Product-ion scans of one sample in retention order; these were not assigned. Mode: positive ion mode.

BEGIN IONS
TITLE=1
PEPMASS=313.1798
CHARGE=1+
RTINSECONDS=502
313.1797 999
295.1693 313
267.1745 311
145.1014 225
105.0700 212
119.0857 150
171.1171 141
217.1226 135
143.0858 110
131.0857 105
133.1014 92
123.0806 85
107.0857 85
173.1326 84
157.1013 82
199.1119 79
191.1069 78
95.0857 78
91.0543 78
93.0700 76
285.1847 74
163.0756 72
81.0701 67
147.1169 66
161.0964 65
189.0912 64
159.1169 61
249.1648 60
175.1120 60
173.0964 59
211.1128 58
197.1327 58
121.1014 57
183.1169 54
203.1069 53
177.0914 53
END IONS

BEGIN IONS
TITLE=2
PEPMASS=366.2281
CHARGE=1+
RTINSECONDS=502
313.1798 999
285.1850 382
295.1693 197
267.1745 161
331.1905 122
145.1014 105
105.0701 90
217.1227 73
119.0857 60
191.1069 58
171.1171 56
157.1224 51
243.1383 48
131.0857 45
173.1328 42
133.1013 41
177.0914 40
END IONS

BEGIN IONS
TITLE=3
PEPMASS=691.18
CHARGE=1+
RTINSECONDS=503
657.1295 999
629.1345 992
431.0697 971
674.1561 645
515.0911 554
560.1129 544
386.0485 410
361.0642 276
625.1027 268
344.0378 259
500.0913 257
483.0646 242
441.0541 239
597.1081 237
528.0863 210
102.0551 190
545.1129 172
642.1294 164
455.0699 155
458.0812 144
532.1172 140
612.1085 120
413.0592 115
614.1344 109
601.1396 103
414.0441 102
486.0754 86
579.0955 85
639.1181 84
403.0757 76
646.1613 69
438.0438 69
327.0105 68
543.0859 64
580.0804 62
510.0750 56
END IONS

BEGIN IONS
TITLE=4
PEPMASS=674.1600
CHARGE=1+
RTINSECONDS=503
431.0696 999
560.1129 618
629.1345 603
515.0906 518
386.0484 506
657.1296 365
361.0643 327
344.0379 299
597.1080 267
500.0914 259
441.0539 259
455.0697 232
483.0648 230
625.1028 205
528.0861 204
102.0551 192
545.1122 166
532.1181 159
458.0812 153
612.1078 143
674.1556 138
413.0596 132
601.1398 119
438.0438 114
414.0428 107
614.1337 103
486.0780 93
579.0972 88
327.0105 79
642.1317 74
639.1187 73
646.1589 69
543.0856 67
580.0815 67
403.0747 62
317.0269 57
END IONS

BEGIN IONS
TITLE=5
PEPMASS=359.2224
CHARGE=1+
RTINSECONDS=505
359.2205 999
157.1016 158
109.1014 149
281.1904 134
197.1327 131
145.1016 131
143.0859 124
105.0701 124
131.0857 124
169.1014 123
119.0857 120
171.1171 118
93.0700 106
107.0859 104
81.0702 103
159.1174 103
95.0858 101
161.0963 101
183.1172 98
155.0859 92
185.1322 88
147.0809 88
133.1016 84
299.2005 83
225.1284 78
109.0652 78
147.1170 75
121.1014 74
281.1540 74
199.1118 73
175.1122 72
195.1176 72
211.1487 71
173.0965 71
123.0805 68
213.1286 67
END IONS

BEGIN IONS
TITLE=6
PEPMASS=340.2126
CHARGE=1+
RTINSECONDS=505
273.1488 999
255.1383 383
227.1435 301
245.1539 274
305.1747 197
209.1329 162
199.1484 121
211.1486 111
291.1587 111
105.0701 110
177.0912 107
185.1327 106
145.1014 106
169.1015 100
131.0857 90
229.1591 82
157.1015 82
119.0857 80
143.0858 77
183.1170 60
133.1014 59
107.0857 58
237.1279 54
81.0702 52
173.0965 52
213.1276 50
159.1169 49
185.0966 49
323.1848 49
97.0650 45
155.0857 45
93.0701 45
287.1642 44
171.1172 41
END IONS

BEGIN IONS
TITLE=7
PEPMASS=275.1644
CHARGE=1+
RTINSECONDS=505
275.1643 999
257.1540 708
159.1172 557
215.1436 444
151.0756 314
197.1328 309
157.1015 301
107.0857 277
187.1484 277
211.1488 274
119.0858 271
149.0965 257
145.1014 220
133.1014 217
161.0964 185
147.1171 180
193.1227 167
229.1595 166
175.1122 160
105.0701 157
169.1013 152
239.1435 147
131.0858 142
215.1088 134
173.0965 129
123.0806 128
95.0856 127
81.0702 108
173.1327 107
109.0650 104
121.1014 92
93.0701 91
171.1171 89
197.0965 88
183.1018 85
143.0858 82
END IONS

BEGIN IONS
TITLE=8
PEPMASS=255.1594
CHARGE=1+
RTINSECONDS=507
195.1383 999
109.1014 162
139.0755 112
151.1484 111
149.1328 111
255.1602 74
167.1434 72
137.0963 69
95.0856 66
135.0806 66
107.0856 58
125.0963 48
191.1429 44
135.1170 40
191.1074 40
END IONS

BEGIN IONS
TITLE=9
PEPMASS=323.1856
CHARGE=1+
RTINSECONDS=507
273.1486 999
245.1540 540
255.1382 533
227.1433 437
145.1014 295
157.1015 242
199.1485 237
149.0964 234
185.1325 228
288.1676 226
323.1845 219
107.0856 214
105.0701 214
125.0599 209
97.0650 204
305.1747 199
119.0857 194
159.1169 190
131.0856 190
209.1328 184
93.0700 183
185.0965 181
95.0857 181
143.0859 177
189.0910 175
291.1589 171
133.1014 166
213.1274 164
161.0962 157
231.1019 157
171.1168 152
287.1644 147
169.1014 141
81.0702 141
177.0914 140
245.1175 138
END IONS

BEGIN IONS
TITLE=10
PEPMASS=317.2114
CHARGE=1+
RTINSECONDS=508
207.1019 999
317.2112 268
299.2000 221
133.1013 179
145.1013 170
119.0857 162
243.1383 161
105.0700 159
111.1169 155
151.0392 138
161.0963 128
157.1015 128
143.0858 124
109.1013 123
81.0701 113
131.0857 113
107.0857 113
93.0700 108
189.0914 102
159.1171 99
95.0856 99
197.1327 98
139.0391 96
281.1898 94
121.1014 82
171.1170 80
91.0543 80
177.0911 77
159.0807 70
183.1170 67
225.1288 64
185.1329 61
173.0963 59
147.0807 58
191.1068 57
257.1539 54
END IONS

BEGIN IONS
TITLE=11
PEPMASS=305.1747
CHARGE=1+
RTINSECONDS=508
305.1744 999
287.1643 838
227.1434 625
245.1537 514
273.1487 501
119.0858 490
157.1016 442
185.1327 417
145.1014 401
107.0858 399
199.1485 385
171.1171 373
213.1274 345
255.1387 342
95.0856 322
159.1171 319
93.0700 315
131.0858 313
143.0858 302
245.1173 302
133.1013 300
105.0701 299
209.1329 293
81.0702 287
259.1697 277
185.0966 255
187.1120 255
199.1122 250
109.1013 240
183.1171 239
135.0807 236
227.1082 236
203.1069 232
287.1997 229
231.1382 229
121.1014 220
END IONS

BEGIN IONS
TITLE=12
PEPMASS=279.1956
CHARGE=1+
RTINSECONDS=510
279.1951 999
247.1696 338
163.1120 271
149.0964 257
145.1013 250
159.1171 241
219.1746 235
187.1121 216
107.0858 193
191.1069 185
205.1592 175
219.1388 174
247.1333 172
135.0806 167
201.1279 159
205.1228 150
173.0964 147
166.0989 138
105.0701 134
95.0857 133
131.0856 131
119.0859 130
81.0702 129
173.1327 126
121.1014 125
133.1015 125
159.0808 121
261.1478 121
201.1643 118
121.0650 114
163.0757 110
261.1859 107
219.1020 104
93.0700 102
229.1590 100
229.1234 98
END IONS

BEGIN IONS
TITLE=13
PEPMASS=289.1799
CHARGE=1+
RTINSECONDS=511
197.1328 999
211.1486 625
289.1803 377
169.1014 334
271.1693 268
157.1015 254
239.1446 241
161.0963 233
213.1278 209
171.1171 209
257.1541 206
195.1171 189
119.0857 188
193.0862 181
147.0806 179
143.0858 177
133.1013 160
229.1591 158
105.0700 157
225.1120 149
85.0650 144
155.0857 139
81.0702 139
215.1433 119
182.1093 118
183.1170 118
145.1014 116
185.1327 115
165.0912 112
221.1331 111
131.0857 110
159.1170 104
107.0856 90
175.0756 88
187.1484 84
173.0964 80
END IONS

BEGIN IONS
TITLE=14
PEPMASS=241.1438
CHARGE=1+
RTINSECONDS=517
227.1283 999
163.1121 814
135.1170 502
95.0857 282
181.1224 278
121.1014 274
145.1014 270
107.0857 264
209.1176 214
93.0701 189
209.0801 176
191.1068 163
149.0962 148
81.0702 146
223.1315 132
223.1684 132
119.0858 126
109.1014 119
167.1070 104
79.0545 97
181.0871 95
135.0808 94
121.0648 94
85.0649 88
125.0962 87
105.0701 87
209.1538 81
131.0856 77
147.1173 77
109.0650 77
83.0859 76
205.1232 76
153.0915 74
125.0600 71
155.1071 70
107.0493 69
END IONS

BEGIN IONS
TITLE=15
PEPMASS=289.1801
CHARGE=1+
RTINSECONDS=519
289.1799 999
271.1696 689
197.1328 587
151.0757 540
211.1486 386
229.1591 354
257.1543 341
133.1014 330
159.1172 290
145.1017 287
169.1015 282
161.0966 277
119.0858 265
215.1435 261
157.1018 256
105.0701 245
229.1230 233
173.0964 207
107.0857 206
171.1171 206
183.1171 201
109.0651 196
131.0858 196
81.0701 193
193.0862 190
239.1445 182
143.0858 176
187.1487 174
213.1281 172
93.0700 171
185.1331 167
95.0857 165
165.0917 164
187.1122 163
121.1013 160
161.1330 155
END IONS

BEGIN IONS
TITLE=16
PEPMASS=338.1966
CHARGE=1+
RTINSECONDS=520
225.1277 999
271.1329 996
243.1381 876
197.1326 772
183.1170 625
253.1224 563
157.1014 544
321.1698 536
303.1590 426
215.1433 366
289.1435 338
107.0856 327
185.1326 315
143.0857 312
119.0856 311
227.1432 301
171.1170 293
199.1482 292
261.1486 265
211.1119 263
285.1485 255
145.1013 254
105.0700 252
207.1172 252
229.1225 245
199.1118 243
159.0807 209
131.0856 207
185.0964 198
209.1327 197
155.0857 196
257.1536 191
169.1013 189
135.0805 187
201.0911 183
201.1274 180
END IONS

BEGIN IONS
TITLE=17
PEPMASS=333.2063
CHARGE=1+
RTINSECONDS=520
333.2058 999
315.1959 660
109.1014 637
107.0858 594
95.0858 566
273.1498 509
231.1395 507
81.0702 480
133.1013 476
145.1013 465
213.1277 459
119.0857 444
301.1440 443
131.0858 437
157.1015 436
159.1172 435
297.1851 430
93.0701 421
105.0701 418
171.1171 392
255.1378 391
185.1329 382
227.1434 379
135.0806 379
121.1014 363
315.1584 357
259.1339 352
143.0859 350
305.1764 349
161.0965 339
199.1120 321
195.1174 317
173.0969 303
169.1012 300
183.1169 298
287.2010 297
END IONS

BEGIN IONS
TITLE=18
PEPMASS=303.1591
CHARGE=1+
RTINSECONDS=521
225.1278 999
303.1603 730
197.1328 689
187.1485 682
271.1331 619
243.1383 558
107.0857 555
157.1016 520
183.1172 513
145.1014 450
105.0701 389
143.0859 389
119.0857 388
159.1172 338
254.1470 338
169.1015 333
81.0702 317
199.1482 314
109.1014 310
207.1177 309
253.1223 309
171.1171 308
285.1493 301
215.1436 300
211.1125 297
93.0700 289
155.0858 287
133.1014 285
95.0856 281
285.2214 276
131.0857 262
185.1326 260
199.1122 237
83.0494 230
257.1543 225
229.1232 219
END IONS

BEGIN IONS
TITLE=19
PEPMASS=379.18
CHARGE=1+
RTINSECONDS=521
241.1226 999
213.1278 718
227.1075 658
195.1171 595
145.1013 587
223.1129 563
181.1015 544
183.1171 531
171.1172 519
157.1014 506
159.1170 496
199.1116 488
81.0703 482
269.1174 474
119.0858 473
109.0650 473
107.0856 456
143.0858 444
301.1796 440
347.1854 440
169.1012 438
109.1014 431
159.0806 415
329.1752 415
185.1329 411
255.1389 409
133.1015 403
155.0857 400
301.1436 397
185.0968 387
131.0858 377
273.1487 373
149.0967 372
319.1545 369
105.0701 369
121.1013 360
END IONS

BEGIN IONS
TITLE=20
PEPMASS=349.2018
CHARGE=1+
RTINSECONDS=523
95.0857 999
349.2012 932
145.1015 927
331.1912 790
105.0701 780
119.0856 750
107.0855 690
159.1171 637
157.1015 624
109.1013 613
183.1173 593
123.0808 581
171.1171 579
81.0701 572
133.1013 562
229.1231 561
271.1336 549
143.0858 542
197.1328 540
187.1120 533
161.0965 523
131.0858 515
211.1124 515
173.1330 497
147.1172 491
169.1011 477
211.1484 473
93.0700 472
271.1694 468
285.1852 466
173.0964 452
215.1072 440
243.1384 438
121.1013 432
201.1277 432
257.1541 425
END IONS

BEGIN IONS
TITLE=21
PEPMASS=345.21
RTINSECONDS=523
345.2072 999
109.1015 598
107.0857 562
211.1128 515
81.0702 515
133.1015 504
105.0699 492
119.0856 478
157.1015 475
97.0651 458
313.1802 443
109.0652 433
225.1285 430
95.0855 429
289.1169 423
171.1171 420
327.1916 414
295.1696 413
175.1118 405
327.1635 401
285.1493 396
267.1404 389
93.0702 384
239.1447 380
161.0965 377
203.1067 372
131.0862 365
145.1015 360
135.0804 357
183.1172 350
153.0663 346
159.0809 341
123.0807 333
147.0810 332
169.1018 328
143.0859 325
END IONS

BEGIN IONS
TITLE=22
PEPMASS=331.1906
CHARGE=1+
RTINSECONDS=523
331.1902 999
313.1798 420
145.1013 400
241.1586 384
183.1170 356
105.0701 337
107.0858 336
197.1325 331
157.1014 322
285.1848 310
171.1171 308
95.0857 304
109.1015 299
83.0495 296
93.0702 295
119.0858 293
169.1016 290
131.0858 282
271.1702 273
143.0860 268
229.1339 268
133.1015 265
225.1288 263
211.1486 253
211.1124 243
159.1170 243
121.1015 241
185.0966 228
109.0650 222
81.0703 219
187.1120 218
173.0965 212
161.0962 212
95.0493 208
147.1172 205
313.2164 204
END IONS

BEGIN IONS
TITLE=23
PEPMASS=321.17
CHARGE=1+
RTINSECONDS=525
171.1383 999
321.1689 309
109.1014 250
107.0857 247
119.0859 216
133.1014 212
145.1014 201
95.0857 192
105.0701 190
93.0701 189
81.0702 176
157.1015 171
173.0966 168
121.1014 157
183.1170 155
159.1172 154
229.1230 150
147.1171 144
271.1334 141
201.1281 141
197.1329 140
243.1385 138
289.1435 135
131.0857 131
173.1327 127
161.0964 126
261.1486 122
215.1433 118
303.1590 114
187.1122 112
247.1326 110
143.0857 108
261.1128 107
135.0806 107
109.0650 100
201.0917 100
END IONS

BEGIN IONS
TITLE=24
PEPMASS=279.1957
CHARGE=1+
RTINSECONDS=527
219.1747 999
247.1697 955
279.1952 648
151.1121 567
201.1641 419
219.1395 386
159.1172 378
145.1015 233
81.0702 193
163.1121 179
187.1124 175
173.1328 157
247.1337 157
107.0857 146
173.0967 144
131.0857 142
133.1015 128
121.1014 125
201.1279 125
135.0805 121
119.0858 120
109.0652 113
105.0701 109
95.0857 107
219.1035 107
205.1222 106
109.1013 90
161.0964 90
159.0809 89
93.0701 87
135.1173 87
143.0856 84
191.1070 84
149.0237 82
261.1452 81
149.0964 79
END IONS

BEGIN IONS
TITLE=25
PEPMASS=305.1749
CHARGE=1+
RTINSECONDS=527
305.1743 999
209.1330 583
287.1645 526
145.1015 474
227.1435 451
107.0856 442
185.1326 433
157.1015 420
245.1541 401
81.0702 397
131.0858 391
159.1171 384
143.0857 384
273.1489 381
105.0700 369
255.1383 360
171.1172 358
199.1484 357
119.0857 356
231.1381 341
95.0856 341
109.1014 330
93.0700 326
121.1012 326
213.1278 322
259.1692 286
149.0965 278
287.2005 277
203.1071 274
109.0650 263
133.1013 262
185.0961 248
147.0806 246
199.1120 231
147.1171 229
169.1014 228
END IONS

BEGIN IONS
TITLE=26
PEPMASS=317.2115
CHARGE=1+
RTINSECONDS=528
317.2115 999
299.2001 917
133.1014 491
109.1014 452
177.0913 412
145.1013 347
161.0964 345
105.0700 322
131.0858 315
197.1327 279
107.0857 276
119.0858 272
157.1015 265
159.1171 253
95.0857 251
271.2059 247
81.0702 244
183.1171 226
143.0857 221
171.1170 214
281.1898 213
93.0700 208
135.0806 197
201.1277 195
253.1958 189
147.1170 169
213.1279 164
215.1437 160
121.1014 157
173.0965 152
173.1329 150
169.1013 150
185.1326 149
299.1646 145
199.1487 145
211.1485 143
END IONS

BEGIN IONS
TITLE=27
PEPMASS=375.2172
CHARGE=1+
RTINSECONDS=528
171.1171 999
83.0494 922
143.0858 618
157.1015 587
239.1436 577
201.1277 502
375.2175 499
169.1015 480
195.1172 472
145.1015 465
197.1329 457
183.1171 456
199.1120 452
119.0857 449
297.1849 427
107.0858 412
173.0965 399
159.1174 393
105.0701 388
109.1015 377
213.1280 366
81.0702 363
155.0860 356
209.1334 339
131.0857 336
241.1229 335
257.1539 329
185.1329 309
181.1013 295
93.0700 295
133.1016 277
95.0857 271
269.1904 268
211.1488 268
315.1960 262
251.1800 249
END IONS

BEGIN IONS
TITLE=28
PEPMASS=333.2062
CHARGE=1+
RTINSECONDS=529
333.2056 999
145.1014 897
157.1015 812
105.0701 792
107.0857 763
119.0858 760
255.1385 724
131.0857 608
171.1171 593
95.0857 589
133.1015 582
143.0858 579
93.0701 543
159.1172 543
209.1332 522
169.1017 520
81.0702 509
185.1329 502
109.1014 493
315.1960 477
183.1171 472
161.0964 459
121.1013 444
273.1491 437
155.0858 393
227.1437 391
211.1487 390
213.1279 390
201.0913 381
173.1330 372
135.0805 361
181.1013 358
91.0544 355
177.0915 348
195.1175 342
297.1851 341
END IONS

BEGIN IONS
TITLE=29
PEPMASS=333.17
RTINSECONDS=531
145.1013 999
157.1017 805
107.0856 770
119.0857 741
333.1680 699
171.1172 690
95.0857 684
315.1959 661
185.1327 645
105.0700 641
159.1171 636
81.0702 615
133.1014 608
131.0857 577
255.1384 575
143.0858 567
109.1014 515
209.1333 496
93.0700 490
121.1013 476
213.1279 476
195.1174 470
173.1328 465
227.1435 464
169.1013 456
297.1852 455
273.1494 446
183.1172 440
199.1121 439
241.1229 429
97.0649 406
161.0964 398
197.1328 388
211.1483 387
135.0807 371
149.0962 368
END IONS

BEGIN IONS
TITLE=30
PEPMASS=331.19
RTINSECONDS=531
331.1905 999
313.1800 569
157.1014 300
107.0858 298
163.0759 277
183.1174 271
119.0858 269
271.1698 266
93.0701 259
171.1169 250
105.0700 243
285.1852 238
145.1013 236
211.1128 235
169.1018 220
133.1013 218
143.0858 218
151.0755 216
95.0856 216
131.0857 214
109.1013 212
197.1329 211
225.1289 199
121.1014 198
159.0809 197
159.1171 191
81.0702 187
135.0806 187
161.0965 183
187.1121 183
253.1597 177
173.0965 176
211.1477 173
109.0650 171
95.0493 170
229.1222 166
END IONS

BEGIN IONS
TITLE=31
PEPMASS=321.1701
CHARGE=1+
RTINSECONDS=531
321.1690 999
145.1014 532
289.1439 511
243.1382 497
109.1014 495
159.1171 479
119.0858 453
121.1014 452
187.1122 433
157.1016 428
261.1486 427
105.0701 423
107.0857 420
229.1228 419
95.0857 416
201.1281 391
133.1013 388
81.0702 379
303.1595 378
147.1171 375
183.1170 353
93.0701 352
271.1335 346
171.1171 344
215.1077 329
303.1955 319
185.0966 316
215.1434 313
197.1324 313
143.0858 311
173.1328 308
169.1015 307
303.2319 305
159.0809 302
149.0964 289
161.0963 288
END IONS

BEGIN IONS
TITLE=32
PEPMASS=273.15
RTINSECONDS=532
145.1014 999
273.1488 711
199.1484 493
157.1014 458
255.1383 355
163.1121 354
241.1599 335
171.1170 308
159.1171 298
227.1438 273
143.0858 270
131.0858 247
169.1014 244
105.0701 227
209.1171 208
119.0857 190
185.1327 189
115.0755 188
185.0966 185
197.1328 181
223.1497 180
213.1287 170
81.0701 163
213.1643 162
199.1120 158
111.0443 154
211.1487 147
93.0700 144
209.1334 143
107.0858 132
121.1014 128
213.0921 127
173.0964 124
95.0856 121
195.1171 121
181.1016 110
END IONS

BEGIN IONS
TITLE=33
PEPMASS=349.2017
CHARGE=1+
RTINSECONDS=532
349.2012 999
257.1541 894
331.1908 776
107.0857 564
109.1014 554
95.0857 536
119.0858 527
229.1227 508
157.1015 476
197.1329 473
285.1852 462
173.0966 461
183.1168 461
271.1696 447
187.1120 441
159.1172 432
81.0701 430
145.1015 419
171.1171 409
203.1074 409
211.1486 408
121.1014 399
105.0700 395
143.0859 390
133.1015 388
93.0700 380
185.1326 380
313.1801 374
219.1015 373
169.1011 372
271.1335 363
275.1644 355
131.0858 355
211.1131 354
317.1747 339
201.1276 330
END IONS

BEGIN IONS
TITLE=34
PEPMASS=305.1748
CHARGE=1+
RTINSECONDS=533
227.1434 999
305.1739 855
255.1383 697
273.1488 693
145.1014 676
287.1644 623
157.1015 615
119.0857 536
185.1327 535
209.1329 526
143.0857 510
131.0856 470
169.1014 461
107.0857 445
199.1483 440
245.1539 430
105.0701 430
81.0701 419
171.1171 370
133.1012 360
177.0913 350
213.1274 344
95.0856 336
159.1171 331
287.2003 326
121.0649 326
185.0966 316
93.0701 313
213.0916 310
149.0962 308
259.1697 307
121.1013 304
109.1013 292
211.1487 288
85.0650 269
269.2259 267
END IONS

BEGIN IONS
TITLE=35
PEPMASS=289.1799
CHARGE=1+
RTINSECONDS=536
229.1591 999
197.1328 912
289.1797 687
211.1485 563
271.1694 515
115.0756 409
169.1014 327
215.1436 268
239.1435 264
257.1540 250
213.1278 231
183.1172 217
145.1014 214
143.0858 201
187.1485 199
187.1124 190
159.1172 186
195.1169 185
105.0701 175
157.1015 169
131.0857 166
155.0858 160
119.0856 158
185.1328 141
133.1014 135
81.0701 135
173.0962 133
221.1337 130
229.1247 129
107.0855 125
161.0963 124
171.1171 118
173.1329 114
215.1080 112
95.0858 107
182.1093 94
END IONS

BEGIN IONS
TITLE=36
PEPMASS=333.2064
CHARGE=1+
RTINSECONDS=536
333.2023 999
315.1958 386
107.0857 361
301.1426 305
157.1014 301
109.1015 272
159.1171 268
145.1015 258
301.2133 251
119.0858 235
105.0700 234
135.0807 233
133.1015 218
171.1172 218
131.0857 218
297.1850 217
213.1276 213
95.0857 205
173.1328 200
216.1512 193
121.1014 192
227.1436 188
143.0857 187
81.0701 186
93.0700 185
185.1329 179
297.2213 179
187.1120 173
273.1489 171
255.1378 170
199.1117 168
183.1173 164
173.0967 160
161.0966 159
163.1121 158
197.1327 155
END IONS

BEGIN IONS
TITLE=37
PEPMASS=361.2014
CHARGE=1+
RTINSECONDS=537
361.2030 999
197.1328 297
109.1014 288
157.1015 286
145.1014 257
107.0857 243
105.0701 237
271.1689 235
131.0857 215
133.1013 208
95.0856 204
171.1174 201
119.0857 200
81.0703 197
227.1437 195
283.1695 195
343.1907 192
183.1174 183
159.1171 182
143.0860 179
329.1731 175
211.1488 170
109.0651 168
209.1338 168
93.0701 167
301.1800 161
169.1018 160
195.1174 158
269.1540 155
199.1125 152
121.1015 151
199.1485 148
161.0965 144
311.1643 138
135.0809 135
173.1328 135
END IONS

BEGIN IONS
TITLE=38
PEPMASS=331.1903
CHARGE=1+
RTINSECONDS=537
331.1899 999
109.1013 257
313.1800 225
145.1013 192
183.1169 180
157.1015 178
159.0809 168
197.1330 168
169.1013 166
143.0857 163
131.0856 160
107.0856 156
171.1171 152
105.0701 151
119.0856 143
185.0964 142
95.0857 140
133.1014 139
159.1171 134
211.1125 131
81.0702 126
111.1170 126
185.1326 121
93.0700 121
211.1488 117
161.0964 116
285.1851 114
151.0756 113
229.1210 112
271.1699 112
189.1281 106
197.0969 106
187.1120 106
173.0964 103
225.1289 99
155.0860 99
END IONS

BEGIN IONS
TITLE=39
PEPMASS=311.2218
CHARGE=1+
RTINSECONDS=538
275.2007 999
95.0857 801
243.1747 573
81.0702 485
119.0857 425
225.1643 418
261.1848 359
147.1171 348
107.0857 306
121.1014 300
195.1381 289
201.1640 243
105.0701 241
133.1013 215
145.1014 215
159.1171 194
163.1121 194
215.1799 192
293.2115 177
115.0756 175
219.1019 172
169.1015 159
109.1013 144
183.1171 136
93.0700 134
311.2214 129
173.1330 118
279.1221 118
149.0965 110
135.1171 109
131.0860 101
173.0965 100
279.1592 99
187.1123 94
191.1066 94
181.1226 94
END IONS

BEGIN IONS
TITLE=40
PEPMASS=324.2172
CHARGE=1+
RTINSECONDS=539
197.1328 999
229.1591 265
213.1277 250
289.1798 228
211.1484 219
239.1434 179
195.1171 178
115.0755 165
169.1014 127
215.1434 114
257.1538 103
221.1330 93
187.1484 78
155.0857 77
233.1540 73
131.0857 72
187.1122 65
183.1171 64
271.1694 62
145.1014 60
185.1327 60
105.0700 57
261.1850 55
159.1170 52
119.0856 48
143.0858 44
157.1015 43
END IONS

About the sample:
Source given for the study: environmental samples
Instrument: Q Exactive
Extract: solid-phase extraction (PPL)
Setting: coral reef, Moorea
Material: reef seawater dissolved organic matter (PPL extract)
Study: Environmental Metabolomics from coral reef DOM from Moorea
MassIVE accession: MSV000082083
